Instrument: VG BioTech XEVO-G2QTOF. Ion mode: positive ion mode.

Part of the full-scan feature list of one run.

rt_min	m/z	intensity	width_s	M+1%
12.73	279.087	4.4e2	1	-
12.73	204.019	7.6e2	0	-
12.73	383.213	4.3e2	1	-
12.73	190.988	5.4e2	3	-
12.73	124.090	3.0e2	1	-
12.73	88.076	6.6e2	2	-
12.73	259.172	2.9e2	2	-
12.74	361.247	4.5e2	1	-
12.74	102.128	3.3e2	3	-
12.74	236.962	3.1e2	1	-
12.74	383.220	6.5e2	2	-
12.74	401.183	3.5e2	1	-
12.75	122.925	5.4e2	2	-
12.75	279.093	7.0e2	1	-
12.75	145.985	7.3e2	1	-
12.75	206.017	3.4e2	3	-
12.76	407.300	5.6e2	2	-
12.76	243.882	6.5e2	1	-
12.76	105.954	5.7e2	2	-
12.76	101.072	3.4e2	2	-
12.76	201.975	6.8e2	1	-
12.76	244.024	3.2e2	1	-
12.76	181.014	7.9e2	1	-
12.76	175.116	7.1e2	0	-
12.76	207.017	7.1e2	1	-
12.76	167.988	7.1e2	0	-
12.76	115.962	5.7e2	1	-
12.76	159.006	4.8e2	2	-
12.76	217.994	4.7e2	1	-
12.76	109.522	4.4e2	1	-
12.76	167.012	4.3e2	2	-
12.76	147.952	4.0e2	1	-
12.76	345.922	3.9e2	1	-
12.76	256.896	3.6e2	1	-
12.76	336.994	3.2e2	1	-
12.76	151.035	3.0e2	1	-
12.77	202.998	7.4e2	1	-
12.77	91.008	7.1e2	1	-
12.77	218.045	5.4e2	1	-
12.77	172.984	5.3e2	1	-
12.77	315.929	4.3e2	2	-
12.77	228.005	4.0e2	1	-
12.77	100.511	3.7e2	1	-
12.77	382.922	3.6e2	1	-
12.77	184.017	3.4e2	1	-
12.77	147.076	3.4e2	2	-
12.77	106.087	7.1e2	1	-
12.77	447.048	6.1e2	1	-
12.77	382.927	5.5e2	1	-
12.77	175.120	5.2e2	1	-
12.77	975.546	4.8e2	1	81
12.77	188.037	4.2e2	1	-
12.77	127.040	3.8e2	1	-
12.77	317.925	3.8e2	1	-
12.77	138.968	3.7e2	1	-
12.77	219.994	3.4e2	1	-
12.77	161.971	3.0e2	1	-
12.77	778.535	7.2e2	1	-
12.77	445.046	6.1e2	1	-
12.77	613.488	3.8e2	1	-
12.77	486.841	3.4e2	1	-
12.77	167.523	7.4e2	1	-
12.77	780.557	5.7e2	1	-
12.77	221.994	3.8e2	2	-
12.77	497.760	3.6e2	1	51
12.77	332.917	8.1e2	2	-
12.77	335.154	7.2e2	1	-
12.77	341.897	6.2e2	1	-
12.77	659.367	3.9e2	1	-
12.77	261.873	4.6e2	1	-
12.77	303.905	4.4e2	1	-
12.77	337.147	3.3e2	1	-
12.77	659.356	3.1e2	1	-
12.77	99.515	2.9e2	1	-
12.78	334.914	6.7e2	1	-
12.78	180.004	6.4e2	1	-
12.78	252.862	6.2e2	1	-
12.78	336.920	3.7e2	1	-
12.78	273.896	3.9e2	1	-
12.78	303.897	3.1e2	1	-
12.78	99.512	5.5e2	2	-
12.78	100.957	4.9e2	1	-
12.78	487.269	4.2e2	1	-
12.78	263.893	4.2e2	1	-
12.78	415.828	3.4e2	1	-
12.78	100.509	3.2e2	1	-
12.78	160.985	3.1e2	1	-
12.78	154.964	7.2e2	1	-
12.78	153.960	6.7e2	2	-
12.78	330.898	3.3e2	0	-
12.78	117.960	6.0e2	1	-
12.78	295.883	4.4e2	1	-
12.78	500.316	3.8e2	2	-
12.78	138.995	3.7e2	1	-
12.78	174.962	3.2e2	1	-
12.78	145.978	3.1e2	1	-
12.78	109.518	3.0e2	1	-
12.79	154.967	7.3e2	3	-
12.79	180.009	4.2e2	1	-
12.79	92.007	3.4e2	1	-
12.79	165.994	5.6e2	1	-
12.79	91.009	5.5e2	1	-
12.79	180.992	4.3e2	1	-
12.79	299.889	3.3e2	2	-
12.79	306.891	3.3e2	1	-
12.79	132.035	2.9e2	1	-
12.79	138.964	2.9e2	1	-
12.79	153.993	4.3e2	1	-
12.79	185.985	5.8e2	1	-
12.79	138.982	4.3e2	2	-
12.80	313.908	4.9e2	1	-
12.80	780.558	3.9e2	1	-
12.80	198.013	3.1e2	2	-
12.80	174.956	3.2e2	3	-
12.80	126.972	8.1e2	2	-
12.80	179.994	4.4e2	1	-
12.80	183.991	3.0e2	1	-
12.80	179.998	5.1e2	1	-
12.80	145.983	4.1e2	0	-
12.81	300.893	3.3e2	1	-
12.81	108.962	3.2e2	4	-
12.81	174.959	3.3e2	1	-
12.81	146.980	6.5e2	3	-
12.81	149.988	5.8e2	3	-
12.81	179.989	3.2e2	1	-
12.81	110.520	3.0e2	1	-
12.81	179.999	3.3e2	0	-
12.82	354.930	3.9e2	1	-
12.82	125.963	3.0e2	2	-
12.82	165.983	7.2e2	2	-
12.82	254.917	3.1e2	1	-
12.82	167.998	8.2e2	3	-
12.82	241.889	3.1e2	1	-
12.83	91.503	3.1e2	2	-
12.83	282.912	3.8e2	3	-
12.83	146.979	3.4e2	1	-
12.83	201.973	3.2e2	2	-
12.84	199.984	3.4e2	1	-
12.84	154.967	3.0e2	2	-
12.84	140.994	5.3e2	3	-
12.84	201.977	4.4e2	2	-
12.85	195.999	3.6e2	1	-
12.85	282.901	3.4e2	1	-
12.85	183.966	3.0e2	1	-
12.85	328.889	3.0e2	1	-
12.86	300.896	4.7e2	1	-
12.86	167.997	6.4e2	3	-
12.86	109.024	3.2e2	1	-
12.86	115.965	2.9e2	1	-
12.86	137.988	3.9e2	1	-
12.86	183.989	3.1e2	2	-
12.87	89.506	7.2e2	1	-
12.87	110.521	4.1e2	2	-
12.87	153.012	3.8e2	1	-
12.87	144.980	3.4e2	1	-
12.87	172.957	6.5e2	1	-
12.87	174.955	3.5e2	1	-
12.87	149.989	3.9e2	0	-
12.88	242.882	3.5e2	1	-
12.88	354.844	6.6e2	1	-
12.88	184.984	4.0e2	1	-
12.89	313.819	6.4e2	2	-
12.89	223.986	6.2e2	1	-
12.89	178.993	5.1e2	1	-
12.89	217.859	3.3e2	1	-
12.89	283.909	5.8e2	1	-
12.89	239.891	2.9e2	1	-
12.90	354.836	7.8e2	1	-
12.90	286.879	5.0e2	2	22
12.90	280.920	3.4e2	2	-
12.90	256.918	6.4e2	3	24
12.90	341.810	6.0e2	2	-
12.90	249.914	5.3e2	1	-
12.90	167.998	5.3e2	1	-
12.90	243.883	4.4e2	2	-
12.90	195.993	5.1e2	3	-
12.90	168.002	4.8e2	1	-
12.90	252.917	3.0e2	1	-
12.90	223.989	7.6e2	1	-
12.90	137.987	5.0e2	0	-
12.90	396.738	3.3e2	2	-
12.90	125.963	3.2e2	2	-
12.91	313.812	6.7e2	2	-
12.91	212.883	3.2e2	2	-
12.91	242.884	5.8e2	3	-
12.91	239.891	3.3e2	1	-
12.91	274.859	4.4e2	1	-
12.91	242.879	3.4e2	1	-
12.92	253.908	6.4e2	1	-
12.92	259.885	4.2e2	2	-
12.92	255.916	3.2e2	2	-
12.92	154.965	3.9e2	1	-
12.92	149.987	3.3e2	1	-
12.92	223.986	6.0e2	1	-
12.92	186.980	3.0e2	3	-
12.92	256.907	3.6e2	1	-
12.92	242.889	3.4e2	1	-
12.93	156.990	3.6e2	3	-
12.93	167.998	6.0e2	1	-
12.93	138.997	3.2e2	1	-
